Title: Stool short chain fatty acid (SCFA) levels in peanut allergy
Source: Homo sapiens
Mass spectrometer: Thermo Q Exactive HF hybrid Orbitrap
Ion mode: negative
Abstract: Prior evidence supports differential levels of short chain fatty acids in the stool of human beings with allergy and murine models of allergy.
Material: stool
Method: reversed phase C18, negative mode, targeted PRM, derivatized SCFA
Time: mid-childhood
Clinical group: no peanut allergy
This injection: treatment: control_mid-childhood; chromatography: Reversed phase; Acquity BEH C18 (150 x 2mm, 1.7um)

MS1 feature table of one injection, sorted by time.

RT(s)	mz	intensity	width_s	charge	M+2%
616	361.201	7.9e3	2	-	-
616	381.087	7.1e3	2	-	-
616	233.946	6.5e3	2	-	-
616	293.179	6.1e3	5	-	-
616	309.856	6.5e3	4	-	-
617	318.092	1.7e4	3	-	-
617	359.170	9.4e3	8	-	-
617	370.163	9.2e3	3	-	-
617	159.101	8.3e3	30	-	-
617	425.109	6.9e3	4	-	-
617	254.905	6.1e3	6	-	-
617	305.081	2.6e4	3	-	-
617	273.918	7.2e3	16	-	-
617	159.938	6.3e3	12	-	-
617	182.987	6.3e3	5	-	-
617	285.170	1.5e4	3	-	-
617	315.073	1.4e4	3	-	-
617	378.068	8.0e3	2	-	-
618	386.110	7.9e3	2	-	-
618	339.908	6.3e3	3	-	-
618	259.909	6.2e3	8	-	-
618	283.100	2.6e4	11	-	-
618	281.136	1.6e4	4	-	-
618	437.275	6.3e3	6	-	-
618	323.114	2.3e4	3	1	-
618	154.995	7.2e3	11	-	-
618	269.139	1.7e4	6	-	-
618	187.872	7.4e3	9	-	-
618	259.155	7.1e3	3	-	-
618	342.947	6.9e3	19	-	-
619	353.142	2.4e4	10	-	-
619	336.855	8.0e3	15	-	-
619	425.163	2.6e4	4	-	-
619	457.119	8.6e3	4	-	-
620	357.155	2.4e4	6	-	-
620	455.121	2.1e4	3	-	-
620	414.153	1.3e4	3	-	-
620	482.140	1.0e4	3	-	-
620	411.186	8.6e3	3	-	-
620	477.106	8.2e3	3	-	-
620	224.882	1.2e4	33	-	-
620	203.055	7.2e3	11	-	-
620	253.144	6.7e3	7	-	-
620	221.081	6.6e3	3	-	-
620	315.160	2.2e4	3	-	-
620	174.996	1.4e4	8	-	-
620	327.217	9.2e3	4	-	-
621	386.172	1.2e4	3	-	-
621	325.288	1.2e4	11	-	-
621	239.934	7.1e3	15	-	-
621	471.241	6.3e3	2	-	-
621	215.050	1.5e4	6	-	-
621	255.160	7.1e3	10	-	-
621	305.917	6.8e3	10	-	-
621	217.144	6.7e3	8	-	-
621	354.146	6.4e3	1	-	-
621	339.181	1.4e4	4	-	-
621	361.165	1.1e4	3	-	-
621	388.891	7.6e3	20	-	-
621	385.938	7.2e3	28	-	-
621	218.933	7.2e3	36	-	-
621	235.990	7.0e3	11	-	-
622	180.929	8.1e3	3	-	-
622	215.164	1.9e4	5	-	-
622	476.206	9.4e3	2	-	-
622	283.152	7.6e3	2	-	-
622	179.902	7.2e3	19	-	-
623	379.079	1.2e4	2	-	-
623	325.076	7.4e3	3	-	-
623	297.059	6.5e3	3	-	-
623	254.905	6.4e3	3	-	-
623	250.046	6.4e3	2	-	-
623	398.886	7.8e3	17	-	-
623	299.159	1.6e4	1	-	-
624	243.955	6.9e3	23	-	-
624	377.272	6.4e3	4	-	-
624	263.889	6.3e3	11	-	-
624	299.159	1.7e4	1	-	-
624	377.140	8.5e3	20	-	-
624	165.929	7.3e3	6	-	-
625	239.128	6.4e3	21	-	-
625	215.009	1.2e4	7	-	-
625	459.884	7.3e3	4	-	-
625	311.149	6.7e3	4	-	-
626	265.142	8.0e3	2	-	-
626	299.186	2.7e4	6	-	-
626	327.217	1.2e4	3	-	-
626	351.217	9.4e3	4	-	-
626	223.901	7.6e3	9	-	-
626	286.969	6.4e3	8	-	-
626	334.120	2.6e4	3	-	-
626	397.222	1.2e4	4	-	-
626	484.219	1.1e4	3	-	-
626	257.139	1.0e4	25	-	-
626	313.175	9.9e3	20	-	-
627	385.168	2.6e4	6	-	-
627	397.115	6.5e3	2	-	-
627	162.018	6.2e3	1	-	-
627	447.126	1.2e4	3	-	-
627	283.155	1.2e4	4	-	-
